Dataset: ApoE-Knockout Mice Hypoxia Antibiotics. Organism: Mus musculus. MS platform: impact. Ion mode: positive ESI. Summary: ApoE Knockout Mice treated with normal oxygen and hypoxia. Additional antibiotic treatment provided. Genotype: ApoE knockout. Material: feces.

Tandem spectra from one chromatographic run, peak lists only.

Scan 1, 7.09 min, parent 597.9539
173.153(100) 117.092(65) 175.133(49) 233.174(38) 115.112(31) 429.284(25) 174.156(23) 115.077(21) 503.357(16) 255.156(15)

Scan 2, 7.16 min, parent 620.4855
540.004(100) 558.016(38) 475.997(31) 455.984(27) 393.974(26) 413.974(22) 477.986(18) 541.024(17) 267.942(15) 125.990(13)

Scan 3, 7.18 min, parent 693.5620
693.566(100) 691.483(21) 611.417(19) 690.469(19) 690.990(16) 184.072(16) 691.967(16) 551.503(10) 690.953(9) 117.093(9)

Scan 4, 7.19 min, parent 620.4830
540.006(100) 558.019(57) 477.992(48) 413.984(37) 393.969(32) 331.958(28) 455.984(27) 415.975(17) 475.992(16) 541.018(16)

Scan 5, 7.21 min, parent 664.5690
664.562(100) 600.568(30) 418.372(11) 395.262(11) 268.279(10) 648.617(10) 117.086(10) 530.465(10) 115.072(9) 661.363(9)

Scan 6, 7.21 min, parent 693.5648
693.562(100) 115.036(23) 184.074(16) 690.466(11) 691.987(11) 282.279(11) 690.899(10) 690.976(10) 353.265(9) 690.403(8)

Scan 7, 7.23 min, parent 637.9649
173.153(100) 264.267(62) 231.198(40) 115.111(37) 429.290(35) 175.128(33) 572.537(31) 633.667(27) 447.290(24) 543.390(23)

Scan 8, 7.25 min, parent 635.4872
173.153(100) 115.111(42) 117.089(37) 231.196(27) 175.133(20) 429.280(20) 233.175(15) 485.343(14) 264.266(14) 487.318(13)

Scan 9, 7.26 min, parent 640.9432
640.944(100) 173.154(17) 115.110(8) 348.289(8) 266.284(7) 117.090(6) 174.153(6) 578.583(6) 284.292(6) 330.291(5)

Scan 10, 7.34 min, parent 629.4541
173.154(100) 115.110(70) 117.090(37) 369.262(29) 429.281(24) 371.242(24) 487.323(22) 445.311(22) 231.196(22) 311.221(20)

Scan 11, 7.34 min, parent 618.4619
540.001(100) 477.987(78) 393.970(53) 558.018(50) 475.993(42) 455.983(29) 268.292(27) 373.967(24) 353.956(23) 520.006(20)

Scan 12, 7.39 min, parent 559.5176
559.518(100) 299.039(3)

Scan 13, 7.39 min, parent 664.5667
664.568(100) 600.569(48) 173.155(17) 233.171(15) 264.263(10) 250.250(9) 601.578(9) 251.250(9) 97.095(9) 115.117(8)

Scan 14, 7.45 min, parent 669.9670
669.966(100) 173.152(20) 115.112(12) 311.217(7) 370.254(6) 427.301(6) 429.283(5) 282.277(5) 371.237(5) 667.789(5)

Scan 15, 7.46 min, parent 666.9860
173.154(100) 664.567(61) 115.111(29) 117.090(29) 231.194(27) 600.569(22) 429.285(21) 175.133(19) 387.270(16) 311.216(14)

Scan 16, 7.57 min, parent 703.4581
669.458(100) 669.973(74) 184.072(60) 670.467(42) 671.470(17) 669.852(14) 670.386(14) 339.293(13) 670.970(11) 389.263(10)

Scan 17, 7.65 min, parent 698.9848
698.986(100) 173.154(27) 115.113(9) 427.311(9) 232.196(8) 231.193(8) 429.302(7) 371.239(7) 488.322(6) 160.104(6)

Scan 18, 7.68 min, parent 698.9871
698.987(100) 173.153(22) 231.196(8) 115.111(8) 429.280(8) 387.269(5) 487.326(4) 369.259(4) 117.092(3) 214.158(3)

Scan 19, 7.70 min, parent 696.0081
173.153(100) 115.111(36) 231.194(34) 117.090(25) 233.174(24) 175.133(22) 371.239(18) 429.281(15) 174.157(14) 289.236(12)

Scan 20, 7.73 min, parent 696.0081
173.153(100) 115.111(36) 117.090(31) 231.196(30) 233.174(18) 174.156(16) 175.132(13) 371.240(12) 429.281(12) 185.134(11)

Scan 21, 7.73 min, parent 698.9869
698.987(100) 173.153(11) 115.110(3) 231.195(3) 117.089(2) 369.260(2) 311.218(2) 429.282(2) 445.310(2) 174.156(2)

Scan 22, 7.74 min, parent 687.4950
173.153(100) 117.090(44) 115.110(44) 231.194(27) 175.132(24) 371.240(19) 174.154(18) 485.341(17) 543.383(16) 601.432(16)

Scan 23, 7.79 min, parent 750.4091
709.379(100) 711.377(57) 710.384(46) 184.075(34) 146.983(29) 712.381(24) 571.463(16) 524.827(10) 695.468(10) 189.119(9)

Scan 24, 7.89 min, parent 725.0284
173.153(100) 115.111(55) 117.089(40) 106.064(39) 175.135(29) 698.485(25) 231.202(25) 233.173(24) 451.925(23) 98.898(22)

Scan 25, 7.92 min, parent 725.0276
173.153(100) 231.193(72) 117.089(42) 115.110(30) 175.131(30) 233.177(30) 721.593(26) 387.267(23) 485.351(22) 157.123(21)

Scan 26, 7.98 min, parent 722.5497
173.154(100) 184.074(46) 115.112(27) 231.195(23) 117.090(23) 174.157(12) 175.134(11) 233.174(10) 371.241(9) 429.282(8)
